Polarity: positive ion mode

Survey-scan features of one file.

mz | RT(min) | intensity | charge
147.931 | 5.19 | 7.2e1 | -
119.956 | 5.19 | 2.5e1 | -
133.930 | 5.20 | 2.9e1 | -
137.963 | 5.21 | 6.5e1 | -
185.980 | 5.23 | 3.0e1 | -
135.968 | 5.23 | 2.6e1 | -
178.990 | 5.23 | 5.3e1 | -
108.905 | 5.23 | 2.3e1 | -
153.957 | 5.25 | 2.7e1 | -
116.967 | 5.26 | 2.5e1 | -
297.079 | 5.27 | 3.4e1 | -
799.301 | 5.28 | 3.7e1 | -
427.046 | 5.29 | 7.3e1 | -
388.154 | 5.29 | 2.8e1 | -
108.961 | 5.29 | 3.3e1 | -
162.988 | 5.29 | 3.0e1 | -
265.054 | 5.29 | 2.6e1 | -
182.961 | 5.34 | 6.5e1 | -
142.989 | 5.34 | 4.7e1 | -
141.957 | 5.35 | 9.7e1 | -
502.159 | 5.35 | 3.7e1 | -
156.989 | 5.36 | 2.4e1 | -
140.993 | 5.37 | 9.1e1 | -
575.173 | 5.37 | 3.0e1 | -
112.015 | 5.38 | 7.9e1 | -
382.834 | 5.38 | 2.5e1 | -
147.933 | 5.39 | 8.8e1 | -
182.960 | 5.41 | 5.8e1 | -
177.050 | 5.41 | 3.9e1 | -
100.960 | 5.42 | 3.7e1 | -
124.959 | 5.43 | 2.9e1 | -
297.073 | 5.44 | 3.1e1 | -
871.317 | 5.45 | 2.9e1 | -
114.960 | 5.45 | 5.4e1 | -
156.986 | 5.45 | 3.0e1 | -
108.514 | 5.46 | 2.5e1 | -
116.965 | 5.51 | 2.9e1 | -
307.085 | 5.52 | 4.6e1 | -
146.063 | 5.52 | 2.8e1 | -
186.978 | 5.56 | 6.4e1 | -
